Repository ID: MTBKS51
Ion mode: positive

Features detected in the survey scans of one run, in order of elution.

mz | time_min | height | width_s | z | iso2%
1128.101 | 4.97 | 4.2e1 | 3 | - | -
207.422 | 4.97 | 3.9e1 | 4 | - | -
394.001 | 4.98 | 8.4e1 | 5 | - | -
327.074 | 4.98 | 4.6e1 | 5 | - | -
1046.225 | 4.99 | 4.9e1 | 2 | - | -
326.065 | 4.99 | 4.6e1 | 9 | - | -
433.036 | 5.00 | 3.6e1 | 5 | - | -
186.960 | 5.04 | 7.8e1 | 4 | - | -
341.136 | 5.06 | 3.8e1 | 5 | - | -
154.989 | 5.07 | 3.7e1 | 4 | - | -
182.191 | 5.07 | 8.0e1 | 4 | - | -
186.957 | 5.09 | 7.6e1 | 2 | - | -
207.141 | 5.12 | 3.9e1 | 5 | - | -
541.196 | 5.12 | 3.6e1 | 5 | - | -
112.017 | 5.12 | 3.2e1 | 18 | - | -
335.067 | 5.13 | 4.4e1 | 5 | - | -
130.010 | 5.15 | 6.6e1 | 46 | - | -
204.089 | 5.20 | 6.6e1 | 5 | - | -
188.113 | 5.21 | 9.0e1 | 5 | - | -
124.114 | 5.22 | 8.2e1 | 4 | - | -
408.114 | 5.22 | 6.8e1 | 4 | - | -
420.067 | 5.22 | 3.5e1 | 5 | - | -
188.109 | 5.23 | 8.0e1 | 4 | - | -
238.095 | 5.23 | 6.8e1 | 5 | - | -
420.059 | 5.23 | 4.2e1 | 4 | - | -
400.149 | 5.23 | 6.6e1 | 7 | - | -
111.981 | 5.23 | 3.7e1 | 4 | - | -
747.334 | 5.31 | 3.4e1 | 6 | - | -
186.959 | 5.33 | 8.5e1 | 20 | - | -
182.982 | 5.35 | 4.2e1 | 5 | - | -
840.342 | 5.39 | 3.1e1 | 5 | - | -
102.018 | 5.40 | 4.2e1 | 4 | - | -
502.178 | 5.40 | 4.8e1 | 6 | - | -
207.067 | 5.41 | 6.4e1 | 3 | - | -
592.185 | 5.43 | 7.0e1 | 6 | 1 | -
182.988 | 5.45 | 2.9e1 | 5 | - | -
112.016 | 5.47 | 3.4e1 | 10 | - | -
154.987 | 5.51 | 5.5e1 | 6 | 1 | -
182.980 | 5.52 | 3.5e1 | 3 | - | -
130.010 | 5.57 | 7.2e1 | 16 | 1 | -
102.015 | 5.59 | 5.0e1 | 42 | - | -
154.991 | 5.61 | 4.6e1 | 11 | - | -
171.995 | 5.61 | 3.1e1 | 18 | - | -
156.972 | 5.62 | 3.0e1 | 9 | - | -
169.980 | 5.62 | 3.5e1 | 15 | - | -
102.017 | 5.69 | 5.0e1 | 4 | - | -
224.115 | 5.69 | 3.4e1 | 6 | - | -
203.133 | 5.70 | 1.0e2 | 5 | - | -
204.127 | 5.72 | 5.3e1 | 5 | - | -
207.161 | 5.72 | 3.3e1 | 6 | - | -
592.188 | 5.73 | 3.0e1 | 6 | - | -
810.343 | 5.75 | 3.3e1 | 7 | - | -
369.122 | 5.76 | 7.3e1 | 5 | - | -
603.284 | 5.76 | 3.1e1 | 5 | - | -
809.336 | 5.78 | 6.4e1 | 7 | - | -
159.968 | 5.78 | 3.3e1 | 28 | - | -
369.118 | 5.78 | 6.7e1 | 5 | - | -
111.984 | 5.79 | 5.0e1 | 71 | - | -
182.984 | 5.81 | 4.0e1 | 7 | - | -
110.019 | 5.86 | 5.0e1 | 72 | - | -
102.014 | 5.88 | 4.4e1 | 13 | - | -
422.128 | 5.89 | 8.9e1 | 4 | - | -
218.106 | 5.89 | 7.5e1 | 7 | 1 | -
202.127 | 5.90 | 1.1e2 | 7 | 1 | -
138.130 | 5.90 | 9.5e1 | 7 | - | -
218.109 | 5.90 | 7.0e1 | 8 | 1 | -
502.093 | 5.90 | 3.9e1 | 4 | - | -
414.163 | 5.91 | 8.5e1 | 8 | - | -
875.295 | 5.91 | 3.8e1 | 5 | - | -
536.046 | 5.91 | 3.1e1 | 7 | - | -
467.075 | 5.91 | 3.0e1 | 6 | 1 | -
252.112 | 5.93 | 1.1e2 | 4 | - | -
453.078 | 5.93 | 3.2e1 | 4 | - | -
102.017 | 5.96 | 4.3e1 | 4 | - | -
182.977 | 5.97 | 3.8e1 | 5 | - | -
635.272 | 5.98 | 4.9e1 | 8 | - | -
548.048 | 5.98 | 3.4e1 | 7 | - | -
325.111 | 6.00 | 4.1e1 | 4 | - | -
325.108 | 6.02 | 3.8e1 | 6 | - | -
169.979 | 6.07 | 3.1e1 | 13 | - | -
159.970 | 6.13 | 3.8e1 | 3 | - | -
156.971 | 6.13 | 3.6e1 | 22 | - | -
171.996 | 6.14 | 3.0e1 | 12 | - | -
575.181 | 6.20 | 4.9e1 | 7 | - | -
111.987 | 6.21 | 4.1e1 | 5 | - | -
143.041 | 6.24 | 3.5e1 | 35 | - | -
575.181 | 6.29 | 4.7e1 | 7 | - | -
169.982 | 6.31 | 3.5e1 | 12 | - | -
171.995 | 6.31 | 3.2e1 | 15 | - | -
191.146 | 6.34 | 3.5e1 | 5 | - | -
159.966 | 6.34 | 3.0e1 | 12 | - | -
543.209 | 6.35 | 1.0e2 | 10 | 1 | -
130.010 | 6.35 | 7.5e1 | 56 | - | -
596.125 | 6.35 | 3.6e1 | 6 | - | -
102.015 | 6.38 | 3.4e1 | 3 | - | -
159.968 | 6.40 | 3.2e1 | 3 | - | -
159.970 | 6.47 | 3.0e1 | 4 | - | -
111.984 | 6.49 | 4.4e1 | 6 | - | -
156.971 | 6.49 | 3.0e1 | 8 | - | -
154.991 | 6.53 | 6.0e1 | 29 | - | -
182.983 | 6.57 | 3.5e1 | 4 | - | -
102.013 | 6.60 | 3.6e1 | 2 | - | -
159.964 | 6.61 | 3.4e1 | 3 | - | -
115.966 | 6.67 | 3.2e1 | 35 | - | -
130.970 | 6.69 | 9.6e1 | 6 | - | -
169.979 | 6.69 | 3.7e1 | 22 | - | -
110.019 | 6.70 | 5.3e1 | 55 | - | -
156.972 | 6.73 | 3.3e1 | 9 | - | -
186.959 | 6.75 | 1.1e2 | 108 | - | -
159.968 | 6.76 | 3.7e1 | 20 | - | -
149.960 | 6.77 | 3.2e1 | 7 | - | -
111.986 | 6.79 | 5.1e1 | 53 | - | -
156.973 | 6.79 | 3.2e1 | 5 | - | -
154.992 | 6.81 | 6.6e1 | 15 | - | -
182.982 | 6.82 | 4.1e1 | 4 | - | -
149.954 | 6.87 | 3.3e1 | 16 | - | -
156.969 | 6.89 | 3.0e1 | 13 | - | -
182.983 | 6.92 | 3.3e1 | 9 | - | -
112.017 | 6.93 | 4.8e1 | 29 | - | -
154.994 | 6.97 | 4.6e1 | 4 | - | -
169.985 | 6.98 | 3.0e1 | 5 | - | -
159.968 | 7.07 | 3.6e1 | 37 | - | -
169.980 | 7.08 | 3.7e1 | 28 | - | -
149.955 | 7.08 | 3.0e1 | 21 | - | -
102.016 | 7.14 | 4.9e1 | 54 | - | -
163.042 | 7.22 | 3.1e1 | 8 | - | -
156.975 | 7.27 | 3.4e1 | 3 | - | -
169.978 | 7.28 | 3.5e1 | 4 | - | -
182.981 | 7.29 | 4.0e1 | 7 | - | -
182.976 | 7.31 | 4.7e1 | 5 | - | -
158.005 | 7.32 | 1.1e2 | 324 | - | -
226.183 | 7.35 | 3.1e1 | 7 | - | -
186.960 | 7.45 | 1.1e2 | 21 | - | -
182.980 | 7.47 | 4.6e1 | 6 | - | -
149.955 | 7.49 | 3.2e1 | 7 | - | -
139.989 | 7.49 | 3.0e1 | 10 | - | -
111.986 | 7.55 | 4.3e1 | 15 | - | -
149.956 | 7.62 | 3.1e1 | 8 | - | -
102.016 | 7.63 | 4.7e1 | 7 | - | -
169.981 | 7.63 | 4.0e1 | 28 | - | -
139.988 | 7.63 | 3.3e1 | 14 | - | -
154.993 | 7.76 | 6.7e1 | 57 | - | -
159.967 | 7.76 | 3.5e1 | 15 | - | -
143.039 | 7.77 | 3.1e1 | 8 | - | -
141.962 | 7.81 | 8.6e1 | 28 | 1 | -
102.015 | 7.82 | 4.2e1 | 38 | - | -
156.972 | 7.88 | 3.9e1 | 12 | - | -
111.985 | 7.89 | 4.7e1 | 28 | - | -
149.957 | 7.89 | 3.4e1 | 9 | - | -
169.978 | 7.90 | 3.5e1 | 12 | - | -
130.969 | 7.91 | 1.1e2 | 156 | - | -
159.969 | 7.95 | 3.4e1 | 14 | - | -
482.230 | 7.95 | 3.1e1 | 9 | - | -
171.995 | 7.97 | 3.1e1 | 36 | - | -
128.953 | 8.00 | 1.1e2 | 282 | - | -
154.989 | 8.01 | 5.7e1 | 3 | - | -
169.982 | 8.03 | 3.9e1 | 5 | - | -
182.980 | 8.04 | 4.6e1 | 9 | - | -
482.223 | 8.05 | 3.0e1 | 7 | - | -
159.966 | 8.07 | 3.0e1 | 6 | - | -
130.010 | 8.12 | 8.5e1 | 223 | - | -
149.956 | 8.13 | 3.6e1 | 4 | - | -
156.974 | 8.16 | 3.2e1 | 6 | - | -
171.996 | 8.16 | 2.9e1 | 8 | - | -
228.197 | 8.20 | 6.5e1 | 8 | - | -
141.962 | 8.24 | 8.0e1 | 87 | - | -
228.200 | 8.24 | 6.7e1 | 9 | - | -
149.954 | 8.25 | 3.8e1 | 4 | - | -
111.984 | 8.28 | 4.6e1 | 12 | - | -
156.975 | 8.28 | 3.3e1 | 6 | - | -
169.979 | 8.32 | 3.7e1 | 16 | - | -
149.957 | 8.32 | 3.6e1 | 17 | - | -
111.988 | 8.33 | 4.7e1 | 6 | - | -
115.968 | 8.35 | 3.3e1 | 53 | - | -
139.990 | 8.41 | 3.1e1 | 17 | - | -
182.979 | 8.42 | 5.1e1 | 12 | - | -
102.015 | 8.52 | 4.1e1 | 13 | - | -
169.981 | 8.56 | 3.3e1 | 16 | - | -
154.991 | 8.59 | 5.6e1 | 22 | - | -
182.980 | 8.63 | 4.3e1 | 6 | - | -
159.969 | 8.63 | 3.3e1 | 16 | - | -
115.967 | 8.68 | 3.4e1 | 40 | - | -
149.958 | 8.69 | 3.2e1 | 11 | - | -
169.981 | 8.77 | 4.1e1 | 43 | - | -
111.986 | 8.87 | 4.6e1 | 68 | - | -
139.992 | 8.88 | 3.3e1 | 11 | - | -
159.967 | 8.88 | 3.0e1 | 5 | - | -
432.238 | 8.90 | 6.3e1 | 2 | - | -
105.072 | 8.93 | 1.0e2 | 23 | - | -
432.244 | 8.93 | 8.6e1 | 14 | - | -
474.255 | 8.93 | 8.3e1 | 5 | - | -
419.237 | 8.93 | 5.9e1 | 5 | - | -
409.167 | 8.93 | 5.5e1 | 11 | - | -
369.172 | 8.93 | 3.8e1 | 12 | - | -
281.105 | 8.93 | 3.4e1 | 7 | - | -
267.128 | 8.94 | 8.6e1 | 17 | - | -
790.393 | 8.95 | 4.7e1 | 9 | 1 | -
121.067 | 8.96 | 6.7e1 | 19 | - | -
182.975 | 8.96 | 5.6e1 | 5 | - | -
425.141 | 8.96 | 4.2e1 | 25 | - | -
466.229 | 8.96 | 4.2e1 | 20 | - | -
154.996 | 8.96 | 3.9e1 | 6 | - | -
425.146 | 8.96 | 4.9e1 | 7 | - | -
474.259 | 9.01 | 6.5e1 | 5 | - | -
139.988 | 9.02 | 3.4e1 | 11 | - | -
488.267 | 9.03 | 3.1e1 | 10 | - | -
486.097 | 9.04 | 3.5e1 | 6 | - | -
474.253 | 9.07 | 6.9e1 | 21 | - | -
182.987 | 9.07 | 3.9e1 | 6 | - | -
159.969 | 9.07 | 3.5e1 | 25 | - | -
389.197 | 9.08 | 4.4e1 | 7 | - | -
149.956 | 9.14 | 4.1e1 | 37 | - | -
267.124 | 9.15 | 5.5e1 | 13 | - | -
409.162 | 9.15 | 3.6e1 | 7 | - | -
432.247 | 9.17 | 5.9e1 | 3 | - | -
409.167 | 9.18 | 3.9e1 | 15 | - | -
404.213 | 9.22 | 5.4e1 | 14 | - | -
182.981 | 9.22 | 4.7e1 | 3 | - | -
156.974 | 9.24 | 3.0e1 | 9 | - | -
102.015 | 9.27 | 4.8e1 | 51 | - | -
184.987 | 9.27 | 3.5e1 | 6 | - | -
432.243 | 9.29 | 6.0e1 | 13 | - | -
154.991 | 9.29 | 5.1e1 | 3 | - | -
419.227 | 9.30 | 4.8e1 | 7 | - | -
242.289 | 9.32 | 6.7e1 | 6 | - | -
154.995 | 9.34 | 4.4e1 | 4 | - | -
409.173 | 9.36 | 3.0e1 | 6 | - | -
115.966 | 9.38 | 3.0e1 | 14 | - | -
169.980 | 9.48 | 2.9e1 | 6 | - | -
242.286 | 9.49 | 5.6e1 | 26 | - | -
184.989 | 9.49 | 3.0e1 | 7 | - | -
169.983 | 9.53 | 3.3e1 | 5 | - | -
111.985 | 9.56 | 4.4e1 | 42 | - | -
182.987 | 9.59 | 3.4e1 | 7 | - | -
159.970 | 9.60 | 3.5e1 | 4 | - | -
102.019 | 9.61 | 3.7e1 | 7 | - | -
154.992 | 9.61 | 5.9e1 | 33 | - | -
159.966 | 9.61 | 3.1e1 | 7 | - | -
169.978 | 9.64 | 3.2e1 | 3 | - | -
115.967 | 9.64 | 3.0e1 | 19 | - | -
141.964 | 9.69 | 6.9e1 | 6 | - | -
139.989 | 9.73 | 4.0e1 | 40 | - | -
242.290 | 9.74 | 4.6e1 | 4 | - | -
149.956 | 9.78 | 4.8e1 | 55 | - | -
128.954 | 9.81 | 8.2e1 | 53 | - | -
141.962 | 9.83 | 7.1e1 | 33 | - | -
182.974 | 9.87 | 4.3e1 | 4 | - | -
159.969 | 9.92 | 3.3e1 | 7 | - | -
184.986 | 9.96 | 3.2e1 | 6 | - | -
141.962 | 9.98 | 7.7e1 | 23 | - | -
154.991 | 10.00 | 5.1e1 | 4 | - | -
139.991 | 10.05 | 3.8e1 | 6 | - | -
169.978 | 10.05 | 2.9e1 | 10 | - | -
139.991 | 10.12 | 4.1e1 | 9 | - | -
130.969 | 10.18 | 8.2e1 | 41 | 1 | -
154.992 | 10.21 | 4.8e1 | 11 | - | -
141.965 | 10.25 | 6.6e1 | 4 | - | -
182.975 | 10.25 | 3.8e1 | 4 | - | -
139.987 | 10.27 | 4.4e1 | 5 | - | -
184.987 | 10.27 | 3.4e1 | 11 | - | -
354.293 | 10.28 | 5.2e1 | 9 | - | -
141.962 | 10.31 | 6.4e1 | 5 | - | -
139.991 | 10.34 | 4.3e1 | 6 | - | -
130.010 | 10.35 | 7.1e1 | 149 | - | -
149.953 | 10.42 | 3.8e1 | 4 | - | -
141.961 | 10.44 | 6.2e1 | 6 | - | -
186.959 | 10.49 | 8.5e1 | 18 | - | -
102.015 | 10.50 | 3.0e1 | 27 | - | -
354.288 | 10.51 | 6.9e1 | 23 | - | -
141.962 | 10.54 | 6.6e1 | 29 | - | -
128.953 | 10.63 | 5.8e1 | 10 | - | -
154.993 | 10.69 | 4.7e1 | 13 | - | -
184.990 | 10.69 | 3.6e1 | 7 | - | -
158.005 | 10.71 | 1.0e2 | 53 | - | -
128.953 | 10.71 | 6.1e1 | 12 | - | -
102.026 | 10.80 | 3.0e1 | 5 | - | -
368.304 | 10.82 | 3.5e1 | 5 | - | -
141.965 | 10.89 | 6.1e1 | 6 | - | -
186.959 | 10.92 | 7.9e1 | 4 | - | -
128.954 | 10.93 | 5.7e1 | 58 | - | -
130.970 | 10.93 | 5.5e1 | 9 | - | -
115.966 | 10.96 | 3.1e1 | 5 | - | -
154.995 | 10.98 | 3.4e1 | 4 | - | -
130.966 | 10.99 | 4.9e1 | 3 | - | -
184.988 | 11.01 | 4.1e1 | 13 | - | -
186.963 | 11.04 | 7.9e1 | 6 | - | -
101.072 | 11.04 | 3.0e1 | 33 | - | -
130.970 | 11.07 | 5.5e1 | 4 | - | -
149.956 | 11.08 | 5.3e1 | 56 | - | -
186.961 | 11.10 | 8.0e1 | 18 | - | -
141.965 | 11.10 | 6.7e1 | 11 | - | -
139.991 | 11.10 | 4.6e1 | 41 | - | -
154.991 | 11.11 | 4.5e1 | 13 | - | -
153.956 | 11.20 | 3.7e1 | 6 | - | -
139.989 | 11.20 | 5.1e1 | 15 | - | -
130.968 | 11.21 | 5.5e1 | 42 | - | -
151.955 | 11.21 | 3.1e1 | 11 | - | -
184.987 | 11.26 | 3.9e1 | 4 | - | -
100.510 | 11.31 | 4.1e1 | 66 | - | -
154.991 | 11.34 | 4.1e1 | 3 | - | -
186.965 | 11.37 | 7.9e1 | 7 | - | -
139.992 | 11.38 | 5.7e1 | 8 | - | -
151.953 | 11.38 | 3.3e1 | 11 | - | -
184.987 | 11.40 | 5.1e1 | 18 | - | -
182.963 | 11.41 | 3.0e1 | 4 | - | -
182.987 | 11.45 | 3.0e1 | 7 | - | -
158.005 | 11.48 | 8.8e1 | 92 | - | -
186.963 | 11.50 | 6.9e1 | 3 | - | -
335.282 | 11.51 | 3.6e1 | 16 | - | -
151.956 | 11.51 | 3.0e1 | 5 | - | -
141.962 | 11.52 | 6.8e1 | 36 | - | -
154.992 | 11.53 | 4.0e1 | 8 | - | -
115.967 | 11.53 | 3.6e1 | 33 | - | -
335.283 | 11.60 | 3.1e1 | 3 | - | -
115.966 | 11.61 | 3.7e1 | 23 | - | -
151.953 | 11.61 | 3.5e1 | 9 | - | -
139.990 | 11.62 | 6.5e1 | 36 | - | -
128.951 | 11.62 | 4.2e1 | 8 | - | -
101.072 | 11.62 | 4.0e1 | 33 | - | -
111.521 | 11.63 | 3.8e1 | 30 | - | -
366.313 | 11.63 | 3.4e1 | 4 | - | -
186.964 | 11.64 | 7.0e1 | 17 | - | -
154.988 | 11.64 | 3.7e1 | 5 | - | -
291.253 | 11.69 | 3.7e1 | 4 | - | -
182.972 | 11.70 | 3.9e1 | 5 | - | -
141.962 | 11.75 | 6.7e1 | 3 | - | -
291.251 | 11.75 | 3.0e1 | 3 | - | -
616.476 | 11.76 | 4.1e1 | 5 | - | -
158.006 | 11.80 | 8.0e1 | 3 | - | -
572.444 | 11.80 | 5.4e1 | 11 | - | -
335.286 | 11.81 | 6.0e1 | 3 | - | -
141.959 | 11.84 | 4.9e1 | 6 | - | -
182.962 | 11.84 | 3.7e1 | 4 | - | -
396.339 | 11.85 | 4.5e1 | 5 | 1 | -
143.963 | 11.85 | 3.1e1 | 18 | - | -
115.969 | 11.85 | 3.0e1 | 7 | - | -
101.072 | 11.86 | 3.6e1 | 17 | - | -
149.954 | 11.87 | 5.4e1 | 37 | - | -
366.321 | 11.89 | 4.9e1 | 13 | - | -
396.333 | 11.89 | 4.5e1 | 10 | - | -
335.283 | 11.90 | 5.9e1 | 9 | - | -
498.409 | 11.91 | 4.6e1 | 5 | - | -
154.994 | 11.91 | 3.6e1 | 16 | - | -
380.326 | 11.92 | 3.0e1 | 4 | - | -
149.957 | 11.94 | 5.8e1 | 11 | - | -
366.327 | 11.95 | 4.7e1 | 3 | - | -
182.973 | 11.96 | 4.9e1 | 4 | - | -
141.961 | 11.97 | 5.4e1 | 11 | - | -
572.438 | 11.99 | 7.3e1 | 17 | - | -
454.380 | 12.02 | 6.0e1 | 6 | - | -
440.361 | 12.04 | 1.0e2 | 20 | - | -
186.966 | 12.07 | 7.1e1 | 4 | - | -
141.966 | 12.08 | 7.7e1 | 4 | - | -
182.970 | 12.08 | 5.3e1 | 4 | - | -
130.967 | 12.09 | 3.1e1 | 4 | - | -
380.328 | 12.10 | 3.6e1 | 8 | - | -
184.986 | 12.12 | 5.7e1 | 8 | - | -
542.429 | 12.12 | 4.5e1 | 19 | - | -
454.379 | 12.14 | 7.8e1 | 11 | - | -
410.350 | 12.15 | 6.6e1 | 46 | - | -
277.185 | 12.15 | 3.1e1 | 9 | - | -
572.445 | 12.16 | 9.6e1 | 22 | - | -
572.438 | 12.17 | 8.3e1 | 4 | - | -
366.322 | 12.17 | 5.3e1 | 13 | - | -
154.991 | 12.17 | 4.3e1 | 2 | - | -
586.453 | 12.17 | 3.2e1 | 11 | - | -
151.954 | 12.18 | 3.6e1 | 35 | - | -
379.311 | 12.19 | 5.7e1 | 4 | - | -
141.961 | 12.20 | 5.7e1 | 6 | - | -
616.471 | 12.20 | 5.4e1 | 25 | 1 | -
498.404 | 12.22 | 5.9e1 | 19 | 1 | -
401.292 | 12.24 | 4.1e1 | 19 | - | -
423.334 | 12.24 | 4.8e1 | 22 | - | -
380.332 | 12.24 | 4.2e1 | 7 | - | -
335.281 | 12.26 | 7.5e1 | 21 | - | -
379.306 | 12.26 | 6.5e1 | 25 | - | -
401.287 | 12.27 | 4.5e1 | 8 | - | -
149.954 | 12.28 | 5.7e1 | 5 | - | -
101.071 | 12.28 | 4.5e1 | 26 | - | -
396.334 | 12.29 | 6.9e1 | 4 | - | -
379.310 | 12.29 | 6.2e1 | 7 | - | -
366.323 | 12.30 | 5.9e1 | 13 | - | -
153.956 | 12.30 | 3.1e1 | 3 | - | -
113.965 | 12.33 | 4.9e1 | 9 | - | -
279.160 | 12.35 | 3.9e1 | 6 | - | -
424.360 | 12.35 | 3.2e1 | 5 | - | -
184.988 | 12.36 | 6.6e1 | 23 | - | -
542.425 | 12.36 | 3.4e1 | 4 | - | -
556.449 | 12.36 | 3.2e1 | 5 | 1 | -
149.957 | 12.38 | 5.1e1 | 12 | - | -
186.967 | 12.40 | 5.5e1 | 4 | - | -
542.436 | 12.40 | 3.6e1 | 5 | - | -
277.185 | 12.40 | 3.6e1 | 3 | - | -
151.951 | 12.42 | 3.3e1 | 14 | - | -
396.333 | 12.43 | 3.8e1 | 5 | - | -
158.965 | 12.46 | 9.1e1 | 15 | - | -
141.961 | 12.46 | 6.5e1 | 49 | - | -
600.472 | 12.48 | 3.5e1 | 18 | - | -
379.307 | 12.48 | 3.4e1 | 2 | - | -
113.966 | 12.50 | 5.8e1 | 60 | - | -
